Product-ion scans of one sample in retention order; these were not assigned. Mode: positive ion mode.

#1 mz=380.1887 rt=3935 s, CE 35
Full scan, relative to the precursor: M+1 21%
241.1892;12
275.3230;24
305.1768;42
306.2532;19
308.1102;10
321.3909;12
334.2908;18
344.2741;9
361.3543;47
362.3324;100

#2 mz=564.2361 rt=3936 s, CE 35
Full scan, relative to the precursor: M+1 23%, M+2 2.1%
332.1547;6
417.2916;100
435.2125;20
489.2347;11

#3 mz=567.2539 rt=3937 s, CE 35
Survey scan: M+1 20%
259.1786;26
291.2097;27
367.2795;33
388.2153;30
419.2773;70
420.2635;79
437.2440;75
491.2744;32
548.3083;100
549.2824;58

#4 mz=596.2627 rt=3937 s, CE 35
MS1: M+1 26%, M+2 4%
339.2241;11
435.2880;25
436.3862;6
489.2189;23
490.2700;6
518.3205;5
546.3689;11
564.3093;100
565.3769;34
578.5263;5

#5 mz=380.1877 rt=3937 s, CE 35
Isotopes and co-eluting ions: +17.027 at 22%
122.0455;11
241.2386;30
273.2684;10
275.1974;22
305.2919;48
334.2983;11
354.8725;10
361.2666;20
362.2360;100
363.1079;9

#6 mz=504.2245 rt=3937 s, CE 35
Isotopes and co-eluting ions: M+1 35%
261.1322;17
279.2528;12
430.4264;43
439.3430;31
458.3051;10
460.3828;20
469.0464;100
485.5902;19
486.4622;47
487.2581;33

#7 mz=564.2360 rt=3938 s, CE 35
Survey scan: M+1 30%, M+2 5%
332.1279;6
417.2792;100
435.1959;18
489.2305;12
520.3383;5
546.3248;4

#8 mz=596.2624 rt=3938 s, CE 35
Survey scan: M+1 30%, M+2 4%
289.2475;4
339.3652;8
435.3106;27
461.2524;4
489.2999;24
518.3284;6
546.3522;9
564.2657;100
577.3926;9
578.4852;8

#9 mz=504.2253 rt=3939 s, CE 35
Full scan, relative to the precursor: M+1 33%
261.2150;16
308.2585;13
430.2595;35
439.2119;30
439.9540;15
469.0749;100
485.3615;25
486.3962;33
487.3227;35
495.3529;21

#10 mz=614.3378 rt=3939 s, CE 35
402.0931;14
467.3997;30
485.3596;18
540.6937;16
543.3335;12
564.3738;44
581.5663;17
582.4210;29
595.4883;63
596.3969;100

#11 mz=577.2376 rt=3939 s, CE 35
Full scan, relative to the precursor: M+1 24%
401.3087;79
402.2220;42
403.3404;17
404.3528;11
407.2142;11
431.1955;12
541.3414;19
542.3156;20
559.3323;100
560.3732;60

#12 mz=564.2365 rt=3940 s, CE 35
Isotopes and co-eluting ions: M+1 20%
332.1115;6
417.3040;100
435.2862;20
489.3568;22
520.4844;4
546.3175;4

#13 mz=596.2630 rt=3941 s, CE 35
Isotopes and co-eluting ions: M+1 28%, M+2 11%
339.3600;6
435.2662;29
467.0903;6
489.2463;20
518.3711;9
521.2991;6
546.2526;10
564.2657;100
577.4116;8
578.3511;10

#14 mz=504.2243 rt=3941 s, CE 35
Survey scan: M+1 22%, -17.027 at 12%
261.1876;18
308.2997;10
430.4873;29
439.2217;24
466.5314;9
469.2594;100
485.4906;16
486.4377;22
487.1320;37
494.8984;9

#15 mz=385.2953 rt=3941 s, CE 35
148.1165;10
174.1112;7
246.3098;7
286.2625;79
312.3680;24
325.3858;11
329.3814;41
337.2672;16
354.3862;67
368.3595;100

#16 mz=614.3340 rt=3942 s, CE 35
402.0452;23
454.3903;22
471.1946;22
564.4149;26
570.3319;31
577.2719;25
581.0156;31
582.1404;83
595.6285;77
596.3887;100

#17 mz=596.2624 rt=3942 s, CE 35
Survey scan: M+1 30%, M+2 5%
339.2770;6
435.2985;29
467.1967;7
489.1807;22
518.3118;5
521.4749;5
546.3637;9
564.2631;100
577.4666;7
578.3578;9

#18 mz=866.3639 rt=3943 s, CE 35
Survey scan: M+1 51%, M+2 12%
308.1175;4
359.1313;8
377.2399;4
559.4615;6
645.4784;4
662.4268;4
737.4312;100
847.5723;4
848.5098;5

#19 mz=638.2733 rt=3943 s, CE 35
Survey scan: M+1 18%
331.3587;5
459.2649;100
473.3171;34
477.3573;31
491.2764;75
509.2284;54
563.4203;32
606.3170;24
619.7270;8
620.4286;15

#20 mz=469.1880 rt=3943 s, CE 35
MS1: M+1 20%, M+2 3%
233.2733;4
261.2011;100
262.1842;61
293.1038;9
294.1624;6
451.3596;4
452.3011;5

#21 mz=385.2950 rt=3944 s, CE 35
148.1014;6
270.2751;6
286.2251;66
312.3633;17
325.2370;6
329.4008;33
337.2390;15
354.3048;54
367.2545;17
368.4187;100

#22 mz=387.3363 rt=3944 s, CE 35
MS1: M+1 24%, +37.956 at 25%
176.0798;12
188.0659;99
231.1245;7
286.3280;6
299.3579;5
328.3047;100
369.2555;9

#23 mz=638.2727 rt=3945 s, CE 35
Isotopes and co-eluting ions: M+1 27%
331.2960;8
459.2731;100
473.3138;33
477.2859;26
491.2834;73
509.2115;51
563.4085;36
606.3845;35
619.5440;5
620.4125;24

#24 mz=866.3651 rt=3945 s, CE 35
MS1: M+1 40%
308.1507;4
359.2366;5
377.1070;4
413.2266;3
559.3574;11
645.4473;3
662.3738;5
718.7137;4
737.3792;100
848.4986;8

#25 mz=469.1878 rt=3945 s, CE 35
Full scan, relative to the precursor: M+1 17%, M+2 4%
233.1194;5
243.2502;3
261.2024;100
262.2113;71
293.1594;11
294.2849;7
451.3097;5
452.3802;7

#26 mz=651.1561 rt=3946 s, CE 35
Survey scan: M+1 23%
271.0911;100
433.0632;6
475.2419;4
519.1497;59
565.2699;3
632.3587;5
633.3843;5

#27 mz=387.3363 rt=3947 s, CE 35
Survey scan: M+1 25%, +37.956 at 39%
176.0496;14
188.0853;100
208.1685;3
231.1916;6
286.3302;6
299.3080;5
328.3040;100
369.2624;4

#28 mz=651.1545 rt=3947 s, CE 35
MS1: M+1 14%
184.1101;5
271.0975;100
433.2230;4
519.2463;61
565.2337;7
632.4292;5
633.2188;4

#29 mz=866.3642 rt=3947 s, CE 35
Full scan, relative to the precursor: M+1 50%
359.3139;7
402.3173;3
559.3467;9
645.3385;5
662.5994;3
719.4244;4
736.7120;5
737.4164;100
791.5140;6
848.5855;5

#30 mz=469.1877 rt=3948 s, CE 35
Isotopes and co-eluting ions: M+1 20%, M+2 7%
233.1781;6
234.2853;4
261.2017;100
262.2154;86
293.1948;11
294.3159;10
429.2751;4
451.4581;7
452.3755;9

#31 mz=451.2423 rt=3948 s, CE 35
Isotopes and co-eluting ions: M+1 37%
273.2005;20
291.2307;42
305.1927;100
365.2129;14
401.3602;42
407.2566;15
415.4159;20
417.3083;52
419.2839;47
433.2964;81

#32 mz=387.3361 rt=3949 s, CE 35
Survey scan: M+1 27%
176.1183;15
188.1550;97
231.1936;7
286.2677;6
328.2701;100
369.2633;4

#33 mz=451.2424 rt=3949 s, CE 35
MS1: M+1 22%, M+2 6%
273.1912;18
291.2095;42
305.3242;100
401.3043;37
402.2447;12
415.2352;30
417.3061;60
419.2545;42
432.4349;15
433.3033;74

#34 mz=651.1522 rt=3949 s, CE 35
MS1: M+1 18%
184.0950;4
271.0845;100
433.2723;5
475.3328;5
519.1508;64
565.0101;5
632.1733;3
633.0734;4

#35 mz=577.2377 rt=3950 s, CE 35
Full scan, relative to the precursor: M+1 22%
401.2635;92
402.2757;44
403.3753;20
404.3494;8
407.2455;17
431.3929;9
541.2881;16
542.2254;17
559.2629;100
560.2883;79

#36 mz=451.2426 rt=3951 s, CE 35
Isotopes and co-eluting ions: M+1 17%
273.1126;19
275.2144;14
291.2018;44
304.1971;30
305.2333;100
401.2684;35
415.3018;18
417.3203;55
419.2235;36
433.3284;51

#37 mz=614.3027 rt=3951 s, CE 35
369.4416;15
454.4752;46
467.2318;50
485.3878;13
540.7234;26
577.9564;23
581.3814;27
582.2720;28
595.4163;100
596.4053;67

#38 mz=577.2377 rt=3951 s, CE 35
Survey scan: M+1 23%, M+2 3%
401.2861;85
402.2883;53
403.2954;22
407.3057;20
431.3108;13
541.3129;15
542.2709;12
559.3563;100
560.3289;78
561.4458;12

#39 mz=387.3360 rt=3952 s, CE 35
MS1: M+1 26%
176.0491;13
177.1025;8
188.0821;100
189.1040;52
231.2362;5
232.1780;5
286.3435;5
328.3426;62
370.2845;7
371.2180;10

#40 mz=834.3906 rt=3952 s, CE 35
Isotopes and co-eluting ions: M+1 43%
276.1380;5
330.2545;15
359.2336;3
559.3974;10
687.4586;3
688.5126;6
705.3936;100
816.2579;7

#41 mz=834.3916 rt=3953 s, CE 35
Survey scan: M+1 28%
276.1228;4
330.1867;10
559.4310;11
687.4448;4
688.5218;5
705.4179;100
816.0325;4
816.8242;4

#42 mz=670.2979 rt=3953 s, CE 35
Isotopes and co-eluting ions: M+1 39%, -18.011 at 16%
331.0714;17
491.2961;93
505.4056;20
509.3102;91
523.2792;74
541.2897;48
595.3405;64
620.3428;18
638.3268;100
652.4587;21

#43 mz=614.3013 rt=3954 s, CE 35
454.2181;18
467.3826;26
471.2418;16
472.0743;14
554.2189;15
564.4382;34
581.3832;31
582.3464;47
595.3748;32
596.3720;100

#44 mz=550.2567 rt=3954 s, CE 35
189.0839;13
243.0778;3
403.2328;100
421.2130;19
475.3682;10
531.5081;7
532.3658;27
533.3373;4

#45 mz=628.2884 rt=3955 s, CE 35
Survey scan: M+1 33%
564.2601;47
596.2034;100

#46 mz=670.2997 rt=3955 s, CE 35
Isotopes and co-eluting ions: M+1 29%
295.1038;17
331.2338;15
491.2426;100
505.3742;25
509.3052;79
523.2744;69
541.2042;48
595.4844;52
638.4096;94
652.3505;22

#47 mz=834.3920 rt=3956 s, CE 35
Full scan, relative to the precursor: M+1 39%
276.2047;5
330.2720;9
559.3887;9
688.5469;4
705.4006;100
816.3392;7

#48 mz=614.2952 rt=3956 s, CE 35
454.2068;56
467.3323;61
484.8079;43
539.5798;32
564.4653;64
577.9216;37
581.4534;55
582.3510;58
595.7562;100
596.5031;69

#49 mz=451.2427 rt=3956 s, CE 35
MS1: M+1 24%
273.1601;33
291.0977;39
305.2826;96
306.2805;68
402.2856;31
418.3405;52
420.2127;38
433.3830;53
434.3939;100
436.4195;33

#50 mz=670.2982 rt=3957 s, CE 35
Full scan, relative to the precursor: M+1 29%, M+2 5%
331.0892;15
491.2774;100
505.3696;23
509.3397;92
523.2501;54
541.1876;38
595.3736;55
620.3943;13
638.2978;85
652.3828;17

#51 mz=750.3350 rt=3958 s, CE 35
379.1425;4
475.4170;6
603.4092;100
621.3740;13
732.4621;4

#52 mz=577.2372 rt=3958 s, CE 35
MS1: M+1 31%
305.2071;11
359.2159;8
401.1758;97
402.2420;13
403.3589;28
407.2856;15
430.7462;11
541.3337;15
542.3555;11
559.3386;100

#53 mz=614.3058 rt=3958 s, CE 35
454.3282;22
467.3159;63
485.2811;25
564.3492;35
578.1570;28
581.5130;38
582.3768;21
584.2342;18
595.4380;100
596.4416;80

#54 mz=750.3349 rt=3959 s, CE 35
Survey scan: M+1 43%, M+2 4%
379.2757;3
475.4399;6
603.4214;100
621.3274;13

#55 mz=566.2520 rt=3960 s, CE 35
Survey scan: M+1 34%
271.0484;10
273.1321;11
275.2639;10
401.2565;18
404.2540;18
419.3161;40
437.2407;12
473.2578;14
491.3151;10
548.2864;100

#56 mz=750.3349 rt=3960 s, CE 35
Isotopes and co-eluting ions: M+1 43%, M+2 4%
379.2464;4
475.2787;7
603.4198;100
604.3943;49
621.3105;15
622.3609;6
732.5034;3

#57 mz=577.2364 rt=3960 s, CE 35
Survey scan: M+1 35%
305.2359;20
359.2720;15
401.3156;81
402.2445;11
403.2775;22
407.0682;13
431.2323;10
541.4137;17
558.6076;20
559.3124;100

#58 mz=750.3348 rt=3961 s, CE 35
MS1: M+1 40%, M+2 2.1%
379.2321;4
475.4451;6
603.4078;100
621.3135;11

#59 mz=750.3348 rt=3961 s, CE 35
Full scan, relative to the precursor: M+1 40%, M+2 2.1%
379.2196;4
475.3881;7
603.4005;100
604.3813;31
621.3530;15
622.3004;3
732.4435;3

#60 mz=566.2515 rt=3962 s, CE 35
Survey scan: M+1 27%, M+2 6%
271.1557;12
272.1378;10
316.3488;10
401.2450;23
404.2709;18
419.2877;37
437.3698;10
473.3837;13
547.5959;11
548.3223;100

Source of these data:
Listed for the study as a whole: Petroselinum crispum, blank sample
MS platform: LTQ-FT (Thermo Fisher Scientific)
This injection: treatment: cultivation shelf grown; tissue: root; organism: Petroselinum crispum; cultivar: Paramount
Study: LC-MS analysis of parsley
